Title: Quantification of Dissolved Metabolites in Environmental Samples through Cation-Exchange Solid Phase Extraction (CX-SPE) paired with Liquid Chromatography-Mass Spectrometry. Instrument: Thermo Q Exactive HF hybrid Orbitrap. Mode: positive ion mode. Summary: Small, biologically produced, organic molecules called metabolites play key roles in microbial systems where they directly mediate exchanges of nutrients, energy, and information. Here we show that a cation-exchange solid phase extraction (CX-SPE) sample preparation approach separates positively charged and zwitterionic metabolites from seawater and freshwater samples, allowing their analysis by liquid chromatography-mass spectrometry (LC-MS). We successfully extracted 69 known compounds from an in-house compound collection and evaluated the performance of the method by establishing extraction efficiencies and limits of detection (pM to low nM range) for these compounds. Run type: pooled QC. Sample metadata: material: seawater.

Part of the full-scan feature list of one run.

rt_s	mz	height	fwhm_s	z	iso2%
535	101.108	1.9e4	14	-	-
536	154.050	2.2e4	9	-	-
536	103.956	2.0e4	13	-	-
536	466.992	1.7e4	17	-	-
537	113.035	6.3e4	10	-	-
537	140.127	1.6e4	8	-	-
538	105.045	1.1e5	20	-	-
538	227.271	2.4e4	44	-	-
538	195.114	2.1e4	58	-	-
538	227.176	1.8e4	15	-	-
538	175.098	1.7e4	16	-	-
538	226.108	1.6e4	11	-	-
538	315.219	1.5e4	15	-	-
539	272.144	1.2e5	224	-	-
539	395.054	8.4e4	11	-	-
539	606.142	7.6e4	9	-	-
539	106.053	6.2e4	8	-	-
539	256.108	5.6e4	9	-	-
539	189.020	3.3e4	44	-	-
539	317.172	3.1e4	80	-	-
539	166.087	2.6e4	40	-	-
539	346.010	2.4e4	37	-	-
539	98.061	2.2e4	8	-	-
539	184.108	2.1e4	50	-	-
539	401.248	1.9e4	14	-	-
539	555.632	1.9e4	6	-	-
539	584.161	1.5e4	5	-	-
540	183.966	9.0e4	10	-	-
540	420.109	4.4e4	9	-	-
540	463.137	2.6e4	36	-	-
540	97.085	2.1e4	28	-	-
540	396.170	2.1e4	11	-	-
540	554.634	2.0e4	7	-	-
541	179.036	9.8e4	42	-	-
541	340.123	6.1e4	54	-	-
541	181.034	5.2e4	41	-	-
541	525.654	3.6e4	9	-	-
541	110.080	2.4e4	40	-	-
541	198.149	1.8e4	34	-	-
541	67.030	1.7e4	17	-	-
